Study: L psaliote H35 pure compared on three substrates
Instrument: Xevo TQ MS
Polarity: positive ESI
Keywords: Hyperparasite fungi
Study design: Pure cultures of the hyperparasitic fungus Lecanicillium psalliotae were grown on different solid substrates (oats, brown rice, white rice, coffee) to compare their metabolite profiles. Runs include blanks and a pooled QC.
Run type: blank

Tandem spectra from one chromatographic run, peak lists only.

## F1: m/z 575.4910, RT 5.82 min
# big peaks (> 50 %)
95.0879 221.0854 267.0020 281.0528 310.1020 313.2607 355.0671 355.0819 356.0718 453.3297

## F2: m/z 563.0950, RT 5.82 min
# big peaks (> 50 %)
441.8019 475.0046
# mid-size peaks (10–50 %)
73.0474 147.0639 279.1807 285.1011 341.0139 460.9505 475.9980 480.9503

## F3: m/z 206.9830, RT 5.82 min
# big peaks (> 50 %)
124.9650 126.9607 165.9944
# mid-size peaks (10–50 %)
97.9534 98.9602 108.9615 115.9649 167.9863 179.0835 181.0996

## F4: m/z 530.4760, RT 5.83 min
# big peaks (> 50 %)
276.2679
# mid-size peaks (10–50 %)
259.2415 277.2727
# small peaks (≤ 10 %)
260.2496 278.2790 313.2755 316.7999 337.2734 411.2801 450.2751

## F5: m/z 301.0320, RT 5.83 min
# big peaks (> 50 %)
282.0524 283.0499
# mid-size peaks (10–50 %)
217.8890 266.9975 284.0515
# small peaks (≤ 10 %)
119.9553 219.8587 267.9945 268.9839 285.0504

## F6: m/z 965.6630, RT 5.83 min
# big peaks (> 50 %)
331.1709 404.2005 685.3832
# mid-size peaks (10–50 %)
313.2716 351.2467 377.3183 474.2080 683.3600 704.4411 744.4595

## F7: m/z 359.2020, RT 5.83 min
# big peaks (> 50 %)
217.8621 341.0201
# mid-size peaks (10–50 %)
260.8654 297.2584 326.9536 326.9700 342.0197 343.0129
# small peaks (≤ 10 %)
258.8916 343.0287

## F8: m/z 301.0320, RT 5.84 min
# big peaks (> 50 %)
282.0504 283.0475
# mid-size peaks (10–50 %)
217.8875 284.0505
# small peaks (≤ 10 %)
171.8521 189.8644 218.8860 219.8575 268.9811 285.0487

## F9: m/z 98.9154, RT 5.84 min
# big peaks (> 50 %)
59.2537 63.3168 75.7508 85.8763 95.0899
# mid-size peaks (10–50 %)
54.4273 55.6624 55.7358 57.2407 59.3185

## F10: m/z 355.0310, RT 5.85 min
# big peaks (> 50 %)
266.9991
# mid-size peaks (10–50 %)
164.8745 215.8642 254.8683 256.8930 267.9999 268.9968 315.0154 341.0203
# small peaks (≤ 10 %)
316.0193

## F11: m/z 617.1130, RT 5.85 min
# big peaks (> 50 %)
617.1196
# small peaks (≤ 10 %)
81.0736 281.0505 283.0507 527.4781 545.4911 546.5001 599.5109 601.5196 615.4890

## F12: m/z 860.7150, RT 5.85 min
# big peaks (> 50 %)
579.4412 581.4536
# mid-size peaks (10–50 %)
580.4406 582.4625 583.4547
# small peaks (≤ 10 %)
578.5115 794.5685

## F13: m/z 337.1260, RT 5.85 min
# big peaks (> 50 %)
281.0523
# mid-size peaks (10–50 %)
215.8845 258.8605 282.0543 283.0512 297.2325 299.0659 309.0312 317.0481
# small peaks (≤ 10 %)
230.8672

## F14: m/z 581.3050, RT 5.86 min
# big peaks (> 50 %)
540.2883
# mid-size peaks (10–50 %)
301.2156 527.3688 541.2952 558.3055 559.3055
# small peaks (≤ 10 %)
341.0189 496.3004 542.2863 560.3250

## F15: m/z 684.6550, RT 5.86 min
# big peaks (> 50 %)
282.2764 666.6359
# mid-size peaks (10–50 %)
264.2719 283.2852 300.2923 667.4298 667.6226 667.6485 668.6544 684.6573

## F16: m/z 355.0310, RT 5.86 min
# big peaks (> 50 %)
254.8691 267.0000
# mid-size peaks (10–50 %)
164.8731 215.8645 255.8679 267.9986 268.9962 315.0212 341.0178
# small peaks (≤ 10 %)
73.0463

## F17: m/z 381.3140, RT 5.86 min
# big peaks (> 50 %)
341.0176
# mid-size peaks (10–50 %)
241.1946 254.8639 300.8720 326.9647 342.0167 343.0136
# small peaks (≤ 10 %)
95.0830 255.2111 324.9908

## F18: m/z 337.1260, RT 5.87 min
# big peaks (> 50 %)
281.0501
# mid-size peaks (10–50 %)
170.9944 211.0272 215.8927 258.8626 282.0505 283.0543 309.0173 317.0482 318.0477

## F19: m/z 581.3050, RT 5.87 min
# big peaks (> 50 %)
540.2875
# mid-size peaks (10–50 %)
297.1872 301.2168 541.2891 541.3113 542.2906 558.2990 559.3019
# small peaks (≤ 10 %)
303.2236 560.3051

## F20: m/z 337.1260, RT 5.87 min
# big peaks (> 50 %)
281.0515
# mid-size peaks (10–50 %)
215.8909 225.0433 258.8608 282.0483 317.0476 318.0497
# small peaks (≤ 10 %)
185.0090 254.8513 335.1489

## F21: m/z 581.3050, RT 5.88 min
# big peaks (> 50 %)
540.2878
# mid-size peaks (10–50 %)
301.2174 541.2930 542.3032 558.3019 559.2991
# small peaks (≤ 10 %)
475.0055 501.2795 527.3534 542.2753

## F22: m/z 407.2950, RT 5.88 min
# big peaks (> 50 %)
282.1942
# mid-size peaks (10–50 %)
187.1083 211.1420 267.1747 281.1910 283.1931 283.2124 284.1687 291.2103 375.2999

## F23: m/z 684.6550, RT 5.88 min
# big peaks (> 50 %)
666.6340
# mid-size peaks (10–50 %)
282.2813 300.2874 399.3621 648.6104 665.5901 667.6400 684.6507
# small peaks (≤ 10 %)
355.0743 626.4999

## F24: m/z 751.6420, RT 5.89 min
# big peaks (> 50 %)
488.3939
# mid-size peaks (10–50 %)
236.1497 470.3857 471.3859 480.3662 489.3961 490.4029 498.3768
# small peaks (≤ 10 %)
128.9529 499.3802

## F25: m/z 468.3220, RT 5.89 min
# big peaks (> 50 %)
255.1412 275.1583 283.1753 328.7916 329.7955 384.4420 443.7219 453.3969 455.3362 456.7467

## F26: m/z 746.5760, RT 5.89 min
# big peaks (> 50 %)
89.0599 133.0856 547.3328 746.5689
# mid-size peaks (10–50 %)
177.1114 184.0748 221.1376 317.2050 548.3404 577.5230

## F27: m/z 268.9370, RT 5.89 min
# big peaks (> 50 %)
184.8649 230.1384 230.8679 266.8952
# mid-size peaks (10–50 %)
156.9821 182.0318 197.1366 210.9976 213.0598 254.1388

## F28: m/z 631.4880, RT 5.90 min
# big peaks (> 50 %)
631.4899
# mid-size peaks (10–50 %)
319.2192 359.0618 589.4973
# small peaks (≤ 10 %)
276.2731 277.2743 280.0546 357.0731 375.2442 569.7902

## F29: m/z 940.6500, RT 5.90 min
# big peaks (> 50 %)
683.3539
# mid-size peaks (10–50 %)
399.3500 541.2957 659.3622 684.3652 777.5606 779.2996 858.8215 867.4714 925.2055

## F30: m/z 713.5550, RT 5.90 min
# big peaks (> 50 %)
433.3086 713.5447
# mid-size peaks (10–50 %)
434.3113
# small peaks (≤ 10 %)
133.0868 434.2962 520.4675 560.9941 573.4773 575.5048 696.5518

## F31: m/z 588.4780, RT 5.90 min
# big peaks (> 50 %)
145.0651 249.1503 277.1485 277.1631 399.3587
# mid-size peaks (10–50 %)
81.0704 278.1594 297.1853 299.1654 513.6629

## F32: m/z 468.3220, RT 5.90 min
# big peaks (> 50 %)
160.0772 251.0396
# mid-size peaks (10–50 %)
271.1945 283.1356 318.7973 424.2425 424.4056 428.2337 451.4570 456.7405

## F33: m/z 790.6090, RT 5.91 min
# big peaks (> 50 %)
89.0582 133.0847 591.3533
# mid-size peaks (10–50 %)
177.1083 184.0780 221.1397 222.0823 227.0619 544.6644 592.3608

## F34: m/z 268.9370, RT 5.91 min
# big peaks (> 50 %)
194.9866 209.0104 209.0299 243.0231 251.0448
# mid-size peaks (10–50 %)
189.1166 192.9818 210.9906 230.1431 244.0329

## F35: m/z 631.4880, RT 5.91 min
# big peaks (> 50 %)
631.4879
# mid-size peaks (10–50 %)
276.2659
# small peaks (≤ 10 %)
252.2557 294.2822 314.9502 358.0567 359.0651 486.1098 499.9768 572.9528

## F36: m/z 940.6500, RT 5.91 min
# big peaks (> 50 %)
683.3528
# mid-size peaks (10–50 %)
377.3179 627.5792 659.3593 683.3931 684.3720 718.3812 719.3506 742.8143 891.5038

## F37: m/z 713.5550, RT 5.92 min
# big peaks (> 50 %)
713.5484
# mid-size peaks (10–50 %)
433.3029 434.3028 695.5327
# small peaks (≤ 10 %)
89.0568 336.1393 624.9828 625.9721 626.9894 627.9781

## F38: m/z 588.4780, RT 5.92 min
# big peaks (> 50 %)
145.0638 399.3596
# mid-size peaks (10–50 %)
57.0726 277.1538 279.1780 279.2323 295.1620 356.0698 546.3080 552.2252

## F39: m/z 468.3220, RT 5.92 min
# big peaks (> 50 %)
251.0424
# mid-size peaks (10–50 %)
109.0258 189.0148 243.0359 326.8160 328.7971 414.1256 448.3208 453.1151 454.1135

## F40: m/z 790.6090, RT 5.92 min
# big peaks (> 50 %)
89.0565 133.0828 133.0894 184.0798 790.6098
# mid-size peaks (10–50 %)
87.0438 89.0639 416.1594 591.3483 729.9932

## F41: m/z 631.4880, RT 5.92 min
# big peaks (> 50 %)
631.4898
# small peaks (≤ 10 %)
145.0668 238.0823 276.2727 319.2234 357.0684 359.0541 589.4903 592.2891 592.3484

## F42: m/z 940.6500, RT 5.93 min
# big peaks (> 50 %)
683.3557
# mid-size peaks (10–50 %)
105.0675 264.0776 501.2410 544.2835 659.3390 659.3647 667.6509 684.3666 721.4076

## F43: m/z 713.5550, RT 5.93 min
# big peaks (> 50 %)
433.3096 713.5457
# mid-size peaks (10–50 %)
434.3103
# small peaks (≤ 10 %)
89.0679 265.1196 337.1466 377.3182 400.9884 573.4888 695.3123

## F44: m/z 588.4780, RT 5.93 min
# big peaks (> 50 %)
145.0654
# mid-size peaks (10–50 %)
81.0665 260.2396 277.1593 399.3480 399.3638 400.3636 499.3871 505.2953 546.2938

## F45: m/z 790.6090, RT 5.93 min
# big peaks (> 50 %)
89.0607 133.0857 184.0670 511.3851 583.6293 591.3595 615.4798 631.9859 790.6191
# mid-size peaks (10–50 %)
335.2438

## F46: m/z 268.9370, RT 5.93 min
# big peaks (> 50 %)
137.9638 201.0473 227.0429 230.1391
# mid-size peaks (10–50 %)
147.0802 189.1114 213.0027 225.8623 230.8684 251.1742

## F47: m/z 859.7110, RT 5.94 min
# big peaks (> 50 %)
579.4380 581.4514
# mid-size peaks (10–50 %)
580.4435 582.4555
# small peaks (≤ 10 %)
301.2130

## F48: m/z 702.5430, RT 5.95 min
# big peaks (> 50 %)
89.0610 133.0879 503.3069
# mid-size peaks (10–50 %)
177.1128 459.2830 504.3026 561.4894 615.4297
# small peaks (≤ 10 %)
87.0451 309.1850

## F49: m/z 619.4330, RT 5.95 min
# big peaks (> 50 %)
619.4385
# small peaks (≤ 10 %)
354.1921 442.2382 527.4842 528.4847 545.4924 601.5172 604.4220

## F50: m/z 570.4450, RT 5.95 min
# big peaks (> 50 %)
89.0612 133.0860 371.2273
# mid-size peaks (10–50 %)
177.1128 327.2046 372.2325
# small peaks (≤ 10 %)
221.1392 239.1465 283.1736 570.4452

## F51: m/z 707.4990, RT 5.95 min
# big peaks (> 50 %)
707.4934
# small peaks (≤ 10 %)
262.2536 267.1827 281.0494 377.3172 378.3298 379.3266 669.4602 674.3608 692.5861

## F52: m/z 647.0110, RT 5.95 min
# big peaks (> 50 %)
328.1460 608.3950
# mid-size peaks (10–50 %)
328.1628 339.2875 353.3048 391.2993 605.4090 608.3648 609.3846 618.5288

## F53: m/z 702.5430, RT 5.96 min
# big peaks (> 50 %)
89.0600 133.0859 503.3049
# mid-size peaks (10–50 %)
177.1168 459.2859 504.3154 561.4778 615.4313 640.3503 702.5329

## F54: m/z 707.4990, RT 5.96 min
# big peaks (> 50 %)
707.4909
# small peaks (≤ 10 %)
119.0827 157.0815 377.3161 378.3302 399.3588 551.3236 620.4435 669.4382 690.2021

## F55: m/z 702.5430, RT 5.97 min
# big peaks (> 50 %)
503.3069
# mid-size peaks (10–50 %)
87.0460 89.0590 133.0821 133.0911 177.1122 504.3116 561.4937 615.4378 616.4277

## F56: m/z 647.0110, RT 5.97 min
# big peaks (> 50 %)
328.1505 608.3893
# mid-size peaks (10–50 %)
335.2805 339.2856 367.2826 605.4186 606.4730 609.3957 617.5186 618.5173

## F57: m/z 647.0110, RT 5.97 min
# big peaks (> 50 %)
328.1520 335.2749 605.4070 608.3826 617.5162
# mid-size peaks (10–50 %)
147.1129 279.2240 329.1550 607.5216 609.4023

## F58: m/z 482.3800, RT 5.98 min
# big peaks (> 50 %)
89.0599 133.0857 283.1767
# mid-size peaks (10–50 %)
177.1140 191.0811 195.1278 239.1484 284.1773
# small peaks (≤ 10 %)
367.8027 442.2365

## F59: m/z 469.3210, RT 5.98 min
# big peaks (> 50 %)
160.0776 244.0257 244.0442 328.7984 430.8627 469.3244
# mid-size peaks (10–50 %)
329.7974 330.7927 439.8873 457.4589

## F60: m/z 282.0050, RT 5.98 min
# big peaks (> 50 %)
213.8890 266.9981
# mid-size peaks (10–50 %)
202.0508 239.9113 241.9070 251.1718 253.1100 265.2603 267.1741 267.9924

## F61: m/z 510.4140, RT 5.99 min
# big peaks (> 50 %)
89.0597 133.0905 283.1761
# mid-size peaks (10–50 %)
133.0798 177.1146 410.9677 425.9868 447.8369 448.3390 498.3169

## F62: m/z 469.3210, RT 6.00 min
# big peaks (> 50 %)
160.0787 312.9572 313.2764 326.8093 413.8122 428.9701 429.3702 448.3415 448.8420 469.3276

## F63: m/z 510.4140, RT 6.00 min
# big peaks (> 50 %)
133.0843 283.1749
# mid-size peaks (10–50 %)
89.0613 177.1107 402.9869 410.9593 447.8371 456.9768 457.3392 497.3164

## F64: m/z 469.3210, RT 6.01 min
# big peaks (> 50 %)
89.0612 160.0780 244.0396 245.0395 328.7912 330.7912 427.1572 429.3784 430.8649 431.3539

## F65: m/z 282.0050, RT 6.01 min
# big peaks (> 50 %)
266.9981
# mid-size peaks (10–50 %)
241.9012 250.9677 267.9933 268.9772 268.9918
# small peaks (≤ 10 %)
171.8666 186.1941 199.8613 251.1748

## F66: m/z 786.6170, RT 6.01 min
# big peaks (> 50 %)
184.0731
# small peaks (≤ 10 %)
86.0969 125.0032 185.0769 399.3706 552.4199 622.4261 623.4380 624.4388

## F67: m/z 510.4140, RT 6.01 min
# big peaks (> 50 %)
89.0576 133.0869 497.3134
# mid-size peaks (10–50 %)
177.1140 239.1501 283.1722 368.8068 402.9869 448.3449 449.3354

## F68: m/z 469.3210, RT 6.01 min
# big peaks (> 50 %)
155.9845 160.0724 244.0363 328.8069
# mid-size peaks (10–50 %)
200.0149 201.0144 214.0286 330.8012 424.9803 431.3614

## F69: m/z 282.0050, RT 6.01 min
# big peaks (> 50 %)
266.9979
# mid-size peaks (10–50 %)
89.0619 172.8614 201.1602 213.8890 241.9033 242.2524 267.1735 267.9996 268.9734

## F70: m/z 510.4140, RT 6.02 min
# big peaks (> 50 %)
133.0860 283.1733
# mid-size peaks (10–50 %)
230.1434 367.7957 397.1689 402.9728 402.9951 427.6586 456.8364 497.3176

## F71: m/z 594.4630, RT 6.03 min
# big peaks (> 50 %)
276.2683 512.2948
# mid-size peaks (10–50 %)
259.2491 281.0536 426.2523 513.2958 530.2999 530.4891 574.4058 594.4716

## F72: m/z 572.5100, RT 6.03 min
# big peaks (> 50 %)
269.0889 372.2308
# mid-size peaks (10–50 %)
133.0821 313.2751 318.2924 371.2235 554.5102

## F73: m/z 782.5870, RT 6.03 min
# big peaks (> 50 %)
184.0739
# small peaks (≤ 10 %)
86.0989 125.0002 185.0776 276.2727

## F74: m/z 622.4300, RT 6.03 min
# big peaks (> 50 %)
355.0709 622.4310
# mid-size peaks (10–50 %)
221.0827 237.0789 281.0518 354.1953 442.2424 604.4218 605.4290 606.4186

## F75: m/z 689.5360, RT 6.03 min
# big peaks (> 50 %)
689.5311
# small peaks (≤ 10 %)
296.1726 328.1465 351.2495 352.2606 407.2715 407.2916 627.0012 636.0100 644.0632

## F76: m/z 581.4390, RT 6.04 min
# big peaks (> 50 %)
540.2891
# mid-size peaks (10–50 %)
301.2145 541.2913 542.2891 558.2879 558.3191 559.2999
# small peaks (≤ 10 %)
475.0023 499.2900 528.3680

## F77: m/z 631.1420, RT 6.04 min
# big peaks (> 50 %)
589.5004
# mid-size peaks (10–50 %)
276.2662 357.0645 588.4951 590.4989
# small peaks (≤ 10 %)
356.0711 358.0638 359.0658 375.2484 591.4932

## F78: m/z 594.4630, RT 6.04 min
# big peaks (> 50 %)
276.2685
# mid-size peaks (10–50 %)
259.2434 277.2690 354.1957 442.2474 512.2942 530.4929 548.5012 574.4100 576.4207

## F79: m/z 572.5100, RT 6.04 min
# big peaks (> 50 %)
89.0596 133.0850 262.2456 554.5145
# mid-size peaks (10–50 %)
372.2176 415.0763 482.9950 554.5333

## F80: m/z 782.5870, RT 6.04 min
# big peaks (> 50 %)
184.0731
# small peaks (≤ 10 %)
86.0959 125.0002 185.0705 276.2661 585.4893 585.9822 782.5941

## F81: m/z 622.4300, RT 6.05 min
# big peaks (> 50 %)
355.0701 622.4341
# mid-size peaks (10–50 %)
237.0789 281.0495 354.1926 442.2421 444.2408 604.4208 605.4275 606.4211

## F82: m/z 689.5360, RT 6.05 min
# big peaks (> 50 %)
689.5330
# small peaks (≤ 10 %)
296.1777 328.1492 351.2476 375.3048 393.3076 407.2727 408.2816 608.3923 643.5253

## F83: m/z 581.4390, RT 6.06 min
# big peaks (> 50 %)
540.2879
# mid-size peaks (10–50 %)
301.2125 527.3648 528.3623 541.2809 541.3029 542.2921 558.2995 559.3027 581.4415

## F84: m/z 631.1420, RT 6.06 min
# big peaks (> 50 %)
589.5015
# mid-size peaks (10–50 %)
588.4958 590.5037 631.1337
# small peaks (≤ 10 %)
239.0758 357.0697 358.0702 359.0695 375.2495 591.5085

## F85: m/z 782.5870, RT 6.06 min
# big peaks (> 50 %)
184.0736
# mid-size peaks (10–50 %)
782.5903
# small peaks (≤ 10 %)
86.0970 185.0694 185.0804 276.2680 548.4922 549.4984

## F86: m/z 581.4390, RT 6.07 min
# big peaks (> 50 %)
540.2883
# mid-size peaks (10–50 %)
301.2144 302.2126 477.0076 501.2848 527.3578 541.2945 542.2950 558.3013 559.3073

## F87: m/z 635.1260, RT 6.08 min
# big peaks (> 50 %)
635.1293
# small peaks (≤ 10 %)
294.9267 326.9644 340.2889 350.2333 415.0445 505.3085 633.4349 633.5021

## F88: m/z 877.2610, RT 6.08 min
# big peaks (> 50 %)
276.2690 594.4724 594.9760 595.4714 622.4340
# mid-size peaks (10–50 %)
548.5029 595.9788 604.4214 623.4354 624.4307

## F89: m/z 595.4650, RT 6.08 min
# big peaks (> 50 %)
276.2682
# mid-size peaks (10–50 %)
272.2558 277.2700 354.1954 442.2438 530.4880 548.5087 574.4119 576.4157 595.4678

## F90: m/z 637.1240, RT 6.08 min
# big peaks (> 50 %)
637.1274
# small peaks (≤ 10 %)
221.0823 222.0869 223.1463 277.1604 339.2923 415.0500 460.9530 534.9578 635.1299

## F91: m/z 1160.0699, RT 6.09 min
# big peaks (> 50 %)
594.4719 594.9764 595.4744 622.4330
# mid-size peaks (10–50 %)
276.2688 530.4948 548.5033 595.9760 604.4219 623.4334

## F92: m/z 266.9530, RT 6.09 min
# big peaks (> 50 %)
207.0318
# mid-size peaks (10–50 %)
83.0838 209.0090 209.0282 210.0021 211.0037 225.0426 225.0617 226.0439 228.2352

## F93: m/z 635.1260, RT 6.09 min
# big peaks (> 50 %)
635.1291
# small peaks (≤ 10 %)
221.0840 281.0565 415.0421 581.1268 597.4303 619.5258 633.4566 633.5067

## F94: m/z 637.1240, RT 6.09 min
# big peaks (> 50 %)
637.1270
# small peaks (≤ 10 %)
147.0714 221.0830 242.0420 281.0411 281.0596 415.0342 475.0066 534.9738 635.1407

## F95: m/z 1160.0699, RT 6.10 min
# big peaks (> 50 %)
594.4722 594.9756 595.4733 622.4321
# mid-size peaks (10–50 %)
276.2680 530.4915 548.5031 595.9766 623.4303 624.4313

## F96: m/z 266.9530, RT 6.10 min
# big peaks (> 50 %)
207.0288 207.0409 208.0309
# mid-size peaks (10–50 %)
128.0608 143.8858 180.1720 209.0334 225.0359 232.8638 249.1786

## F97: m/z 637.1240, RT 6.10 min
# big peaks (> 50 %)
637.1279
# small peaks (≤ 10 %)
147.0642 281.0522 282.0548 415.0495 416.0419 447.2455 460.9521 534.9718 635.1299

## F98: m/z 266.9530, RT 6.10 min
# big peaks (> 50 %)
192.9794 207.0337
# mid-size peaks (10–50 %)
171.1167 186.1367 210.0115 225.0416 225.0572 228.0308 228.2368 250.1885

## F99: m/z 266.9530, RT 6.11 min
# big peaks (> 50 %)
207.0360 209.0244 225.0780 228.2312 248.0966
# mid-size peaks (10–50 %)
143.0825 158.1560 225.0404 230.0205 251.1832

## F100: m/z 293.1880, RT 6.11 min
# big peaks (> 50 %)
281.0507
# mid-size peaks (10–50 %)
147.1176 185.1324 213.1686 223.1484 227.1823 251.0465 251.1788 254.2454 276.2675
